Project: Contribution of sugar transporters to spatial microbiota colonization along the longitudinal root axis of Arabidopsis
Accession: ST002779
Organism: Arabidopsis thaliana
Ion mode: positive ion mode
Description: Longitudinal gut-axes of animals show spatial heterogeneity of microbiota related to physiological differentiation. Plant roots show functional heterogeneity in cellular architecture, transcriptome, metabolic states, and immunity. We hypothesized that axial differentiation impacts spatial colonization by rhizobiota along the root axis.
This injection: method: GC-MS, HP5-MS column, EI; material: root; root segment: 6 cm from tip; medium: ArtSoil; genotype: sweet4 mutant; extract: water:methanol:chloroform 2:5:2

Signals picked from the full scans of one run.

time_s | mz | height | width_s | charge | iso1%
371 | 110.0 | 2.2e4 | 2 | - | -
371 | 199.1 | 6.4e4 | 1 | 1 | 12
371 | 184.0 | 5.9e4 | 2 | 1 | 11
373 | 71.1 | 1.7e4 | 2 | - | -
373 | 85.1 | 1.4e4 | 2 | - | -
373 | 147.1 | 7.2e5 | 2 | 1 | 16
373 | 117.1 | 5.3e5 | 1 | 1 | 12
373 | 73.1 | 4.8e5 | 2 | 1 | 9
373 | 191.1 | 1.4e5 | 1 | 1 | 23
373 | 190.1 | 1.3e5 | 1 | - | -
373 | 219.1 | 5.2e4 | 1 | 1 | 18
373 | 66.1 | 5.2e4 | 2 | - | -
373 | 133.0 | 4.2e4 | 1 | - | -
373 | 131.0 | 3.4e4 | 2 | - | -
373 | 88.1 | 3.3e4 | 1 | - | -
373 | 101.1 | 1.4e4 | 1 | - | -
379 | 173.1 | 2.2e4 | 1 | 1 | 15
382 | 177.1 | 1.3e4 | 1 | 1 | 18
398 | 201.1 | 5.8e4 | 1 | 1 | 16
398 | 83.1 | 2.2e4 | 1 | - | -
398 | 145.0 | 1.2e4 | 1 | - | -
398 | 71.1 | 2.3e4 | 1 | - | -
398 | 85.1 | 1.5e4 | 1 | - | -
401 | 187.1 | 2.6e4 | 1 | 1 | 18
401 | 103.0 | 2.2e4 | 2 | 1 | 11
402 | 116.1 | 1.2e5 | 1 | 1 | 13
412 | 102.1 | 3.2e4 | 2 | - | -
413 | 83.1 | 4.4e4 | 1 | 1 | 10
413 | 154.1 | 4.0e4 | 1 | - | -
413 | 97.1 | 3.9e4 | 2 | 1 | 12
413 | 87.1 | 2.2e4 | 2 | - | -
413 | 139.1 | 1.7e4 | 1 | - | -
413 | 126.1 | 1.7e4 | 2 | - | -
413 | 169.1 | 4.5e4 | 1 | 1 | 13
413 | 82.1 | 1.8e4 | 1 | - | -
413 | 96.1 | 1.4e4 | 2 | - | -
415 | 281.0 | 3.2e4 | 1 | 1 | 29
417 | 83.1 | 4.4e4 | 1 | - | -
417 | 169.1 | 4.3e4 | 1 | 1 | 12
417 | 97.1 | 3.8e4 | 2 | 1 | 14
417 | 87.1 | 2.0e4 | 2 | - | -
417 | 139.1 | 1.8e4 | 1 | - | -
417 | 82.1 | 1.5e4 | 2 | - | -
417 | 96.1 | 1.5e4 | 1 | - | -
417 | 154.1 | 4.1e4 | 1 | 1 | 11
417 | 126.0 | 1.6e4 | 2 | - | -
420 | 84.1 | 7.9e4 | 2 | 1 | 8
420 | 183.1 | 3.7e4 | 2 | - | -
420 | 265.1 | 5.2e4 | 2 | 1 | 18
420 | 226.1 | 3.9e4 | 2 | 1 | 16
420 | 142.1 | 2.0e4 | 2 | - | -
420 | 211.1 | 2.0e4 | 1 | - | -
425 | 152.0 | 7.4e4 | 1 | 1 | 14
425 | 167.0 | 2.5e4 | 2 | 1 | 15
428 | 147.1 | 3.0e6 | 2 | 1 | 18
428 | 73.1 | 1.9e6 | 2 | 1 | 10
428 | 133.0 | 1.0e6 | 1 | 1 | 16
428 | 220.1 | 7.5e5 | 1 | 1 | 18
428 | 235.1 | 7.1e5 | 1 | 1 | 20
428 | 146.1 | 4.2e5 | 1 | - | -
428 | 160.0 | 2.5e5 | 1 | 1 | 16
428 | 86.0 | 2.5e5 | 2 | 1 | 14
428 | 100.0 | 2.4e5 | 2 | 1 | 11
428 | 72.1 | 2.2e5 | 2 | - | -
428 | 89.0 | 1.9e5 | 2 | 1 | 10
428 | 131.0 | 1.8e5 | 2 | - | -
428 | 103.0 | 1.6e5 | 1 | 1 | 13
428 | 205.1 | 1.3e5 | 1 | 1 | 19
428 | 190.1 | 1.2e5 | 1 | 1 | 19
428 | 174.0 | 8.6e4 | 1 | - | -
428 | 117.0 | 6.7e4 | 2 | - | -
428 | 132.0 | 6.3e4 | 2 | - | -
428 | 119.0 | 6.0e4 | 1 | 1 | 14
428 | 163.0 | 5.0e4 | 1 | 1 | 21
428 | 70.0 | 5.0e4 | 2 | - | -
428 | 66.0 | 3.2e4 | 2 | - | -
428 | 115.0 | 3.2e4 | 2 | - | -
428 | 118.0 | 2.4e4 | 2 | - | -
428 | 116.0 | 2.2e4 | 2 | - | -
428 | 175.0 | 2.0e4 | 1 | - | -
428 | 61.0 | 2.0e4 | 2 | 1 | 8
428 | 144.0 | 1.6e4 | 1 | - | -
428 | 71.1 | 1.6e4 | 2 | - | -
428 | 188.0 | 1.3e4 | 1 | - | -
429 | 355.1 | 3.5e4 | 2 | 1 | 38
429 | 267.0 | 3.1e4 | 1 | 1 | 26
430 | 155.0 | 4.7e4 | 2 | 1 | 16
430 | 142.0 | 1.6e4 | 2 | - | -
433 | 71.1 | 2.1e4 | 2 | - | -
436 | 86.1 | 4.1e4 | 1 | 1 | 9
443 | 187.1 | 1.6e4 | 1 | 1 | 15
448 | 180.1 | 5.9e4 | 1 | 1 | 16
448 | 165.0 | 1.8e4 | 1 | 1 | 16
451 | 70.1 | 1.8e4 | 2 | - | -
451 | 207.0 | 1.5e4 | 2 | 1 | 21
451 | 281.0 | 1.4e5 | 1 | 1 | 27
451 | 369.1 | 5.1e4 | 1 | 1 | 40
451 | 86.1 | 2.8e4 | 2 | 1 | 13
451 | 265.0 | 1.4e4 | 1 | 1 | 29
454 | 241.0 | 6.5e4 | 2 | 1 | 18
